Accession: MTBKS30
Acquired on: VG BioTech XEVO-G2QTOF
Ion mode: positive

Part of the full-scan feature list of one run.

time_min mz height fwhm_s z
9.40 281.246 3.0e2 1 -
9.40 369.383 2.8e2 1 -
9.40 90.505 5.5e2 5 -
9.42 369.381 4.1e2 1 -
9.43 112.518 3.6e2 3 1
9.43 130.051 2.9e2 0 -
9.44 163.040 4.8e2 1 -
9.44 369.386 4.1e2 2 -
9.45 163.038 2.9e2 2 -
9.45 158.961 3.6e2 2 -
9.46 156.991 3.3e2 1 -
9.46 223.991 3.2e2 1 -
9.46 91.503 3.1e2 2 -
9.46 112.519 3.6e2 7 -
9.47 110.022 3.0e2 1 -
9.47 186.980 4.1e2 1 -
9.47 113.016 3.9e2 3 -
9.48 90.506 6.1e2 2 -
9.50 141.981 2.9e2 2 -
9.50 130.049 2.9e2 0 -
9.51 90.508 3.0e2 2 -
9.51 140.995 3.1e2 4 -
9.51 279.230 3.1e2 1 1
9.51 141.984 3.1e2 1 -
9.52 113.018 4.2e2 1 -
9.52 163.037 3.1e2 2 -
9.53 113.015 3.4e2 1 -
9.53 279.232 3.9e2 1 -
9.54 186.983 3.9e2 4 -
9.57 141.983 3.1e2 2 -
9.58 110.020 3.0e2 2 -
9.59 163.038 4.3e2 3 -
9.59 279.231 3.0e2 1 -
9.60 354.409 5.8e2 3 -
9.61 255.232 3.5e2 1 -
9.62 354.401 3.2e2 1 -
9.64 90.506 6.4e2 3 -
9.64 255.234 3.4e2 2 -
9.64 163.042 2.9e2 1 -
9.64 111.521 5.8e2 7 -
9.65 186.984 3.2e2 3 -
9.67 255.234 4.0e2 1 -
9.67 186.980 3.8e2 1 -
9.67 142.123 3.6e2 1 -
9.67 279.234 2.8e2 2 -
9.67 281.247 3.1e2 2 -
9.68 255.230 3.2e2 1 -
9.69 112.519 4.2e2 4 -
9.70 255.231 4.4e2 1 -
9.70 163.040 3.5e2 2 -
9.71 186.982 4.4e2 3 -
9.71 141.984 3.3e2 1 -
9.71 279.231 3.0e2 2 -
9.71 281.248 3.3e2 2 -
9.72 255.234 3.7e2 0 -
9.72 112.518 3.5e2 1 -
9.72 255.230 6.8e2 1 -
9.73 141.982 4.3e2 2 -
9.73 113.016 4.1e2 1 -
9.73 223.988 3.7e2 1 -
9.74 425.374 4.3e2 4 -
9.75 255.232 4.1e2 2 -
9.75 142.122 3.5e2 3 -
9.76 223.988 4.6e2 1 -
9.77 140.995 3.3e2 5 -
9.77 163.034 3.0e2 1 -
9.78 112.517 3.1e2 2 -
9.78 255.231 5.1e2 1 -
9.78 163.040 3.5e2 2 -
9.78 279.228 3.1e2 1 -
9.79 279.232 3.8e2 3 -
9.80 141.984 2.9e2 1 -
9.81 186.981 4.5e2 5 -
9.81 279.231 3.0e2 1 -
9.81 91.504 4.2e2 1 -
9.82 255.233 4.4e2 2 -
9.82 142.122 3.0e2 3 1
9.82 255.231 4.3e2 2 -
9.83 141.983 3.3e2 1 -
9.84 113.017 4.2e2 4 -
9.85 223.989 3.2e2 3 -
9.86 140.994 2.8e2 2 -
9.86 91.503 2.9e2 1 -
9.86 90.506 6.2e2 4 -
9.86 279.233 3.8e2 5 -
9.89 186.980 3.7e2 3 -
9.89 255.234 3.9e2 1 -
9.89 112.519 3.7e2 4 -
9.90 255.231 3.0e2 1 -
9.91 182.960 2.9e2 1 -
9.91 163.037 3.3e2 1 -
9.91 141.983 3.1e2 3 -
9.93 113.017 4.0e2 3 -
9.93 142.124 3.0e2 1 -
9.94 90.503 3.0e2 1 -
9.94 112.521 3.5e2 1 -
9.96 156.988 3.4e2 1 -
9.96 140.993 3.0e2 1 -
9.96 131.533 3.0e2 2 -
9.98 90.505 7.5e2 1 -
